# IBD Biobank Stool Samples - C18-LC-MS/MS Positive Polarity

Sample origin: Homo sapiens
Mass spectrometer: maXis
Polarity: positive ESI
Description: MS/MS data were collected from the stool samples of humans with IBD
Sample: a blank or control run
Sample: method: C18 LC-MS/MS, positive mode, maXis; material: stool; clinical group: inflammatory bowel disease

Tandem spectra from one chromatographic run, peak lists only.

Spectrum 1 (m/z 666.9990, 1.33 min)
mz|Abund
624.0348|5
623.1529|5
623.0292|24
622.0281|100
621.7841|6
621.3777|5
602.0102|8
558.0097|6
552.6260|6
540.0202|14
537.1797|5
528.7408|5
527.8134|5
520.8767|7
509.1529|5
495.3347|5
478.9795|5
455.9942|5
445.2076|6
417.0062|7
398.6981|6
393.9640|5
392.9795|5
359.2380|6
351.9618|6
341.2311|6
331.9611|6
306.9509|5

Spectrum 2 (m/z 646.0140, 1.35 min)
mz|Abund
644.3140|13
644.1014|8
644.0099|100
631.1674|8
622.0270|14
602.0574|7
564.8705|7
560.0103|9
553.1729|11
511.8476|8
490.1106|10
459.7993|8
440.8272|7
431.9537|10
407.1207|10
375.2281|8
365.8272|8
359.2396|7
352.1863|10
348.9819|7
348.1877|8
346.1802|9
321.2029|10
307.2191|11
256.9386|12
197.0063|8
172.0467|14
163.1616|18

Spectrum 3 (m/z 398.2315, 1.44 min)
mz|Abund
393.9679|15
375.9790|13
374.9468|13
373.9698|13
353.9640|14
336.9156|12
317.9372|14
292.9813|16
291.9445|18
290.9240|27
274.9526|12
273.8956|12
269.9352|22
268.0062|12
254.8081|12
253.9395|12
248.9793|14
247.9311|17
246.0511|13
233.9834|12
229.9215|22
197.0090|12
170.0008|12
165.0050|14
157.9630|22
141.8124|15
133.9696|31
115.9580|100

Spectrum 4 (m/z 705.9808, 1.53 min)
mz|Abund
705.9824|26
648.2803|6
647.0107|7
645.0123|18
644.0080|100
643.8090|8
642.5538|6
640.4997|6
603.0353|9
603.0278|12
602.0247|24
587.7356|6
584.6219|6
571.7866|6
562.0042|6
553.2941|9
549.0334|6
543.8618|7
520.0103|7
471.9360|7
428.3954|7
421.8136|6
419.8889|7
414.7967|7
388.0182|6
372.8098|7
360.0256|6
155.9509|6

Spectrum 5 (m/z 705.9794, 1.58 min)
mz|Abund
645.9980|7
645.3836|5
645.0120|13
644.1086|6
644.0092|100
622.0236|10
603.0328|8
602.1204|8
602.0156|13
585.7327|6
584.5498|6
582.0166|6
540.0228|6
487.2980|5
478.0009|5
463.2621|5
456.9901|7
451.0267|5
447.9209|7
423.1332|5
407.1004|6
405.1895|5
385.1418|6
357.2851|7
316.1710|6
302.9173|5
165.0382|6
132.9967|6

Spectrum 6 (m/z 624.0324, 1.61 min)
mz|Abund
622.0292|100
558.0148|3
540.0049|11
477.9876|4

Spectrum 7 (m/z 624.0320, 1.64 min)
mz|Abund
622.0290|100
558.0162|4
540.0046|13
477.9885|4
475.9912|4
455.9863|3
393.9694|3

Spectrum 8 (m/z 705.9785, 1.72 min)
mz|Abund
705.9802|11
686.8621|6
685.9763|10
683.3138|5
664.8284|7
645.9446|6
645.0117|9
644.0083|100
622.0347|17
617.4349|5
602.0157|24
601.8768|6
599.2415|5
583.0565|6
583.0180|6
567.1876|6
559.0838|6
551.9766|8
540.0185|6
538.0923|6
433.1814|6
372.1041|5
366.0324|5
352.9253|6
325.2124|6
298.8936|6
281.1908|7
226.0432|5

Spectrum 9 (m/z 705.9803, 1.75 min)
mz|Abund
705.9719|14
688.0244|5
686.8361|6
657.9764|5
645.0103|15
644.1272|6
644.0093|100
618.0771|7
597.4960|8
564.7098|7
557.1836|5
541.8707|6
540.0076|5
529.8887|6
506.1879|7
499.4575|6
476.9500|6
455.9911|6
453.9911|5
438.7679|6
415.3031|6
379.1967|6
357.0975|7
343.7952|5
191.0535|6
182.0326|7
160.0208|7
132.8455|6

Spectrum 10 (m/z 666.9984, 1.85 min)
mz|Abund
624.0323|11
623.0312|24
622.1291|7
622.0269|100
602.0153|14
594.0314|8
582.0421|7
581.7465|6
558.0055|6
542.0061|9
540.0065|11
524.7943|6
522.3972|6
495.9893|7
464.9493|7
461.4670|7
431.7468|7
426.9485|6
421.9891|6
353.9677|9
341.2376|8
339.2144|6
328.8175|9
321.8763|7
319.1931|7
318.8345|6
309.8515|8
291.9342|9

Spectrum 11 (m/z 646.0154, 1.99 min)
mz|Abund
646.0089|9
644.0865|9
644.0071|100
641.6169|10
599.4553|9
579.1509|9
558.0875|8
540.4877|11
534.2211|8
513.5215|9
494.9363|11
469.9518|13
463.7372|8
459.8330|9
410.1863|7
395.9678|12
379.2080|10
378.8559|8
355.1917|9
348.1985|8
347.0052|8
340.9262|8
339.2253|8
331.9464|8
327.1831|8
313.9411|8
293.9994|8
259.0072|11

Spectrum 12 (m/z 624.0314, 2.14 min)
mz|Abund
622.0293|100
558.0148|5
540.0046|13
477.9882|5
393.9692|3
